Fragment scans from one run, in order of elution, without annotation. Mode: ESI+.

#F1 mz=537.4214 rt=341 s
(153.1285 : 100)
(171.1411 : 54)
(83.0902 : 47)
(172.1419 : 46)
(164.1547 : 42)
(340.3248 : 42)
(163.1499 : 41)
(154.1300 : 39)
(200.1735 : 37)
(181.1589 : 36)
(199.1712 : 31)
(135.1184 : 31)
(97.0588 : 24)
(165.1475 : 21)
(182.1672 : 21)
(158.1304 : 20)
(111.0956 : 19)
(364.1473 : 18)
(136.1276 : 17)
(190.1506 : 16)
(107.0882 : 15)
(283.2641 : 15)

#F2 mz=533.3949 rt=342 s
(153.1276 : 100)
(163.1496 : 94)
(171.1386 : 93)
(181.1614 : 93)
(199.1706 : 47)
(135.1157 : 31)
(164.1497 : 22)
(182.1654 : 20)
(97.1006 : 18)
(189.1499 : 14)
(111.0870 : 13)
(121.1067 : 12)
(154.1293 : 10)
(200.1718 : 10)
(95.0910 : 9)
(81.0693 : 9)
(109.0980 : 8)
(93.0695 : 6)
(531.3619 : 6)
(436.7893 : 5)
(136.1201 : 5)
(69.0730 : 5)

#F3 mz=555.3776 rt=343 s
(409.2938 : 100)
(357.1846 : 48)
(211.1319 : 45)
(239.1611 : 29)
(385.2159 : 26)
(410.2944 : 22)
(187.0605 : 16)
(169.0530 : 15)
(358.1869 : 10)
(414.2552 : 10)
(219.0043 : 8)
(423.2023 : 8)
(212.1325 : 8)
(286.1947 : 7)
(477.2203 : 6)
(240.1631 : 6)
(359.2015 : 6)
(479.0321 : 6)
(227.1337 : 6)
(331.1306 : 6)
(413.2310 : 6)
(411.2045 : 5)

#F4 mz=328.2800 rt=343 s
(326.2472 : 100)
(159.0678 : 47)
(172.0768 : 33)
(184.0749 : 28)
(242.1578 : 18)
(212.0985 : 15)
(204.9837 : 14)
(213.1301 : 12)
(95.0723 : 12)
(193.0973 : 12)
(185.0821 : 11)
(160.0758 : 11)
(245.1125 : 10)
(147.0311 : 10)
(170.0985 : 10)
(312.2021 : 10)
(102.0955 : 9)
(173.0707 : 8)
(158.0581 : 8)
(195.0953 : 8)
(255.1217 : 8)
(245.0228 : 7)

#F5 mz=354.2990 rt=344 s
(172.0743 : 100)
(159.0659 : 49)
(186.0977 : 34)
(173.0791 : 22)
(352.2538 : 18)
(317.0863 : 17)
(184.0778 : 16)
(146.0666 : 15)
(187.0909 : 14)

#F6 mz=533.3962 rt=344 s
(153.1276 : 100)
(163.1500 : 70)
(171.1380 : 65)
(181.1600 : 64)
(199.1696 : 57)
(135.1188 : 31)
(164.1516 : 15)
(107.0882 : 13)
(83.0871 : 12)
(182.1664 : 10)
(95.0874 : 9)
(154.1331 : 9)
(139.1177 : 9)
(93.0729 : 8)
(69.0736 : 7)
(121.1062 : 7)
(109.1093 : 6)
(129.0912 : 6)
(79.0562 : 5)
(85.0243 : 5)
(97.0988 : 5)
(143.0168 : 5)

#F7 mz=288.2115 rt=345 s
(175.0638 : 100)
(286.1791 : 69)
(186.0556 : 62)
(188.0697 : 52)
(199.0945 : 28)
(176.0650 : 17)
(202.0883 : 14)
(146.0639 : 13)
(174.0610 : 12)
(183.0629 : 10)
(177.0675 : 8)
(147.0683 : 8)
(201.0723 : 8)
(184.0819 : 7)
(200.0769 : 7)
(135.1176 : 6)
(161.0930 : 6)
(172.0776 : 6)
(214.0796 : 6)
(216.1024 : 6)
(271.2078 : 6)
(207.0507 : 6)

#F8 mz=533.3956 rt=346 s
(153.1289 : 100)
(181.1578 : 96)
(171.1388 : 59)
(163.1487 : 52)
(199.1709 : 46)
(135.1203 : 21)
(121.1058 : 13)
(172.1387 : 13)
(95.0844 : 13)
(97.0637 : 11)
(83.0841 : 10)
(182.1650 : 10)
(93.0691 : 9)
(108.0927 : 8)
(129.0939 : 8)
(136.1196 : 8)
(164.1463 : 7)
(126.1012 : 6)
(139.1126 : 6)
(332.1743 : 6)
(102.0308 : 5)
(200.1707 : 5)

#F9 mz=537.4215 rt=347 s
(153.1276 : 100)
(163.1478 : 85)
(181.1605 : 73)
(182.1667 : 57)
(164.1622 : 36)
(171.1399 : 34)
(199.1731 : 33)
(97.0674 : 25)
(135.1164 : 22)
(108.0862 : 17)
(154.1342 : 17)
(200.1711 : 15)
(110.1033 : 13)
(111.1232 : 13)
(307.1093 : 13)
(83.0900 : 12)
(136.1133 : 12)
(98.1054 : 12)
(129.0963 : 12)
(93.0720 : 11)
(95.0844 : 10)
(126.1013 : 10)

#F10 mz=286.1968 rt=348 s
(175.0670 : 100)
(186.0552 : 98)
(188.0713 : 45)
(202.0866 : 23)
(146.0636 : 18)
(284.3364 : 16)
(268.1658 : 15)
(147.0681 : 15)
(176.0636 : 15)
(220.0804 : 13)
(183.0630 : 12)
(185.0865 : 12)
(174.0527 : 10)
(189.0617 : 10)
(144.0474 : 9)
(187.0605 : 8)
(159.0645 : 8)
(196.0843 : 8)
(284.1817 : 7)
(198.0976 : 7)
(200.0729 : 6)

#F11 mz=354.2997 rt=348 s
(159.0690 : 100)
(186.0937 : 94)
(172.0775 : 92)
(185.0865 : 42)
(238.1667 : 26)
(352.2651 : 25)
(201.1323 : 22)
(214.1264 : 22)
(219.1736 : 21)
(196.0753 : 20)
(173.0871 : 19)
(215.1255 : 19)
(270.1908 : 17)

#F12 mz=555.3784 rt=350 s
(409.2929 : 100)
(357.1885 : 61)
(211.1314 : 51)
(385.2208 : 22)
(410.2921 : 18)
(239.1689 : 16)
(358.1974 : 11)
(212.1357 : 8)
(169.0568 : 7)
(411.2123 : 7)
(341.9226 : 5)
(214.1176 : 5)
(213.1208 : 4)
(386.2246 : 4)
(553.3148 : 4)
(419.3954 : 4)
(443.2603 : 4)

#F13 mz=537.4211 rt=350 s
(181.1593 : 100)
(163.1520 : 68)
(182.1659 : 54)
(153.1302 : 35)
(171.1375 : 34)
(200.1750 : 33)
(154.1351 : 30)
(371.2113 : 28)
(125.0945 : 25)
(199.1786 : 25)
(369.2000 : 24)
(172.1413 : 18)
(216.1369 : 16)
(136.1234 : 15)
(111.0821 : 14)
(419.2258 : 13)
(95.0847 : 12)
(135.1255 : 12)
(164.1520 : 12)
(363.1505 : 12)
(268.1628 : 11)
(139.1108 : 11)

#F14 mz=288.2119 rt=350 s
(286.1833 : 100)
(186.0568 : 77)
(175.0636 : 61)
(188.0706 : 23)
(146.0599 : 12)
(174.0552 : 11)
(176.0645 : 10)
(198.0923 : 10)
(189.0797 : 8)
(204.2544 : 7)
(202.0826 : 6)
(147.0625 : 6)
(158.0662 : 6)
(197.0857 : 6)
(200.0780 : 6)
(120.0564 : 5)
(185.0870 : 5)
(263.8901 : 5)
(216.1088 : 5)
(270.1706 : 5)
(184.0738 : 5)
(119.0807 : 4)

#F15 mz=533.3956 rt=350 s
(153.1283 : 100)
(163.1503 : 65)
(171.1403 : 57)
(181.1572 : 43)
(199.1668 : 27)
(111.0873 : 22)
(135.1152 : 18)
(154.1344 : 17)
(164.1497 : 14)
(81.0692 : 13)
(182.1621 : 13)
(137.1333 : 9)
(172.1496 : 9)
(83.0910 : 8)
(258.1646 : 8)
(115.0193 : 7)
(239.1323 : 7)
(97.0642 : 7)
(93.0694 : 7)
(200.1758 : 7)
(161.0289 : 7)
(313.1489 : 7)

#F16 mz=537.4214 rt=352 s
(135.1187 : 100)
(153.1289 : 55)
(369.2095 : 53)
(340.3338 : 45)
(123.1204 : 44)
(181.1624 : 38)
(90.9844 : 34)
(182.1589 : 34)
(97.0712 : 33)
(339.1112 : 32)
(370.2168 : 31)
(420.2308 : 24)
(225.1016 : 23)
(311.2565 : 23)
(194.0816 : 22)
(163.1522 : 18)

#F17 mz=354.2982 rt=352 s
(172.0755 : 100)
(159.0693 : 37)
(202.1101 : 34)
(173.0809 : 33)
(133.0587 : 27)
(107.1079 : 26)
(214.1360 : 22)
(312.2244 : 22)
(337.3675 : 21)
(175.9079 : 17)
(228.1336 : 17)
(352.2707 : 17)

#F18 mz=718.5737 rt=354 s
(577.5186 : 100)
(239.2385 : 33)
(578.5229 : 21)
(282.2803 : 17)
(654.6823 : 15)
(308.3056 : 15)
(265.2548 : 12)
(340.2885 : 11)
(275.1161 : 10)
(85.1005 : 10)
(155.0036 : 9)
(339.2975 : 9)
(293.0110 : 9)
(575.5446 : 8)
(226.1831 : 8)
(213.1946 : 7)
(576.7501 : 7)
(444.2928 : 7)
(579.5240 : 6)
(576.4981 : 5)

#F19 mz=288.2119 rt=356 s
(186.0578 : 100)
(175.0641 : 92)
(286.1835 : 74)
(201.0778 : 16)
(188.0723 : 12)
(176.0652 : 10)
(171.1552 : 8)
(174.0555 : 8)
(200.0793 : 7)
(202.0856 : 7)
(142.0727 : 7)
(172.0718 : 7)
(189.0815 : 7)
(106.0876 : 6)
(185.0862 : 6)
(177.0863 : 6)
(130.0611 : 6)
(158.0655 : 6)
(216.0985 : 6)
(270.2008 : 6)
(146.0697 : 6)
(159.0744 : 6)

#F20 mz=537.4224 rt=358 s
(340.3253 : 100)
(271.0295 : 60)
(153.1365 : 57)
(258.1536 : 53)
(154.1319 : 52)
(429.2939 : 47)
(278.2012 : 45)
(423.2536 : 43)
(413.1780 : 36)
(475.2994 : 36)
(241.1465 : 34)
(288.1976 : 34)
(89.0613 : 33)
(534.7709 : 28)

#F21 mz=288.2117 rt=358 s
(286.1805 : 100)
(175.0645 : 62)
(186.0563 : 57)
(188.0712 : 23)
(200.0670 : 19)
(176.0759 : 16)
(202.0849 : 16)
(187.0572 : 15)
(159.0680 : 14)
(161.0434 : 14)
(146.0585 : 10)
(147.0701 : 10)
(177.0760 : 8)
(172.0822 : 8)
(144.0779 : 7)
(201.0780 : 7)
(189.0791 : 7)
(134.0676 : 6)
(173.0897 : 6)
(216.1081 : 5)
(133.0511 : 5)

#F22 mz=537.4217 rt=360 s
(279.1705 : 100)
(283.2593 : 95)
(299.2089 : 92)
(363.1629 : 76)
(85.0596 : 73)
(507.4685 : 70)
(186.1030 : 68)
(534.3348 : 59)
(340.3218 : 54)
(535.3931 : 46)

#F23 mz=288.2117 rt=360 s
(186.0591 : 100)
(175.0652 : 94)
(286.1798 : 80)
(188.0742 : 34)
(187.0607 : 22)
(189.0799 : 21)
(146.0695 : 12)
(200.0646 : 11)
(133.0590 : 9)
(184.0826 : 9)
(130.0690 : 9)
(176.0736 : 9)
(177.0682 : 8)
(93.0633 : 8)
(158.0583 : 8)
(159.0547 : 8)
(116.0539 : 7)
(143.0932 : 7)
(147.0699 : 7)
(118.0675 : 7)
(174.0533 : 7)
(202.0880 : 6)

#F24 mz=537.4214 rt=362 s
(340.3466 : 100)
(318.2795 : 97)
(163.0330 : 95)
(286.1681 : 95)
(283.2707 : 85)
(328.2262 : 82)
(315.1149 : 77)
(500.3577 : 77)
(243.1242 : 69)
(368.3558 : 62)
(369.2050 : 62)
(227.8550 : 56)
(370.2176 : 51)

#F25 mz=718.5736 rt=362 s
(577.5250 : 100)
(578.5217 : 38)
(265.2577 : 22)
(149.1409 : 20)
(109.1028 : 14)
(575.5112 : 13)
(81.0693 : 13)
(107.9673 : 13)
(239.2401 : 11)
(110.1036 : 11)
(339.2880 : 10)
(247.2430 : 9)
(252.1276 : 8)
(425.0668 : 8)
(313.2736 : 8)
(659.2919 : 8)
(177.1701 : 8)
(476.6501 : 8)
(163.1469 : 7)
(363.9894 : 7)
(121.1102 : 7)
(282.2889 : 6)

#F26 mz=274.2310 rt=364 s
(258.1892 : 100)
(259.1896 : 80)
(159.0665 : 32)
(272.2004 : 28)
(205.1937 : 20)
(175.0650 : 17)
(176.0686 : 17)
(244.1719 : 17)
(230.1302 : 15)
(172.0806 : 12)
(217.1312 : 12)
(231.1570 : 11)
(260.2010 : 11)

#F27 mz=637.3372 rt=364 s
(581.2485 : 100)
(337.0282 : 65)
(393.0799 : 42)
(582.2480 : 39)
(525.1749 : 34)
(239.0428 : 14)
(275.0746 : 14)
(332.1288 : 13)
(553.2845 : 13)
(526.1760 : 11)
(375.2870 : 10)
(190.1680 : 10)
(333.9899 : 10)
(470.1040 : 7)
(583.2446 : 7)
(295.1212 : 7)
(339.3814 : 7)

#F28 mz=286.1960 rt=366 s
(186.0570 : 100)
(188.0718 : 47)
(175.0668 : 42)
(147.0689 : 37)
(187.0666 : 22)
(172.0742 : 21)
(174.0614 : 18)
(202.0858 : 14)
(214.0801 : 12)
(160.0757 : 12)
(212.1076 : 12)
(159.0693 : 11)
(162.0494 : 11)
(199.0896 : 11)
(176.0685 : 9)
(190.0888 : 9)
(170.0651 : 9)
(201.0784 : 9)
(198.1069 : 8)
(228.1048 : 8)
(216.1086 : 8)
(130.0687 : 7)

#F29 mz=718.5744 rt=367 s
(577.5203 : 100)
(578.5167 : 47)
(266.2662 : 28)
(339.2755 : 21)
(239.2306 : 20)
(265.2583 : 20)
(125.1442 : 15)
(340.2895 : 15)
(191.1800 : 11)
(135.1253 : 11)
(579.5323 : 10)
(123.1204 : 9)
(107.0749 : 9)
(237.2139 : 9)
(480.2979 : 9)
(282.2752 : 8)
(308.2907 : 8)
(565.9647 : 7)
(640.2011 : 7)
(155.0198 : 7)
(238.0294 : 6)
(672.4317 : 6)

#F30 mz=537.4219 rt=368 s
(340.3227 : 100)
(283.2563 : 86)
(177.0935 : 74)
(369.2122 : 74)
(251.0556 : 70)
(255.2439 : 64)
(81.0749 : 62)
(214.1269 : 54)
(497.2822 : 54)
(175.0636 : 46)
(346.8667 : 44)
(341.3217 : 42)
(531.9354 : 42)
(535.3514 : 42)

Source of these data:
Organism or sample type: Pseudomonas aeruginosa
MS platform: microTOF LC
Study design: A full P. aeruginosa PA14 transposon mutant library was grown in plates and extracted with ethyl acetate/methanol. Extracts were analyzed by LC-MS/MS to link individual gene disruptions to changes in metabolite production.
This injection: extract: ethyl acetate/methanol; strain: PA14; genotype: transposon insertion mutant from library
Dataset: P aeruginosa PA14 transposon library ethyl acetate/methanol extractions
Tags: proteomics
